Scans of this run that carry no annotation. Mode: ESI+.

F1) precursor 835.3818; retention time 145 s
603.983 11
560.975 15
559.981 28
556.966 14
543.983 11
532.966 18
531.989 24
531.963 33
530.973 100
240.040 20
239.038 41
183.038 10
182.042 20
86.066 11

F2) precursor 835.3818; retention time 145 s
560.203 22
544.208 10
533.183 12
532.184 54
531.188 100
505.200 14
419.086 12
403.115 13
318.077 10
307.062 11
239.133 57
193.094 13
182.115 26
86.095 10

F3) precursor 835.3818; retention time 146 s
575.200 11
557.195 14
545.195 10
533.178 12
532.183 41
531.182 100
517.153 11
419.084 13
390.100 10
344.077 13
264.137 11
239.134 49
193.089 11
182.112 20

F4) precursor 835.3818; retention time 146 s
588.996 8
559.984 17
543.991 16
532.982 9
531.982 25
530.977 100
389.949 15
371.944 8
327.933 8
317.956 8
239.039 52
182.042 15
160.069 9
86.059 13

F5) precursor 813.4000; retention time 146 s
393.958 14
376.968 9
366.961 27
365.961 100
348.956 12
347.957 33
336.947 14
321.951 50
320.944 14
294.950 18
293.967 29
292.940 61
266.970 9
86.063 9

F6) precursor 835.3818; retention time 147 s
791.355 12
588.252 12
560.205 27
544.209 18
532.212 20
532.183 33
531.189 100
419.095 13
372.056 15
344.056 15
283.161 15
240.147 12
239.132 45
182.114 22

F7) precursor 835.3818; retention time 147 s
606.207 17
560.208 52
557.199 24
532.226 27
532.182 37
531.220 64
531.185 100
419.086 23
318.082 25
290.061 19
240.129 22
239.137 50
182.114 48
130.085 32

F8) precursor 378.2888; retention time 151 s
195.011 12
184.023 85
183.016 17
168.010 60
167.005 100
119.012 12
108.023 15
107.018 38
93.022 41
92.011 24
80.015 13
66.019 15
65.011 17
55.032 65

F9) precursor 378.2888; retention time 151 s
195.090 10
185.103 8
184.099 41
183.091 11
169.078 10
168.078 30
167.072 100
166.066 7
119.060 12
118.051 5
107.059 18
93.056 20
92.049 7
55.053 40

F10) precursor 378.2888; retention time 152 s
195.092 14
185.101 9
184.097 66
183.093 12
168.077 44
167.071 100
119.059 19
107.060 39
93.056 31
92.048 11
80.048 8
66.044 6
65.037 10
55.054 31

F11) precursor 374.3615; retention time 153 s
195.123 11
184.134 28
182.112 13
168.107 24
167.101 60
141.094 11
107.081 14
93.075 23
92.066 10
88.090 31
70.077 49
58.074 48
57.079 100
55.063 24

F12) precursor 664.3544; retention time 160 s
478.252 13
478.224 10
435.219 17
434.206 30
433.200 29
412.166 10
324.126 24
269.077 14
268.074 15
226.068 56
225.059 100
214.039 10
197.039 11
88.018 18

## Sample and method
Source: Antarctic bacteria
Acquired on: Agilent QTOF
Medium: ISP4
Treatment: sodium nitroprusside (SNP)
Data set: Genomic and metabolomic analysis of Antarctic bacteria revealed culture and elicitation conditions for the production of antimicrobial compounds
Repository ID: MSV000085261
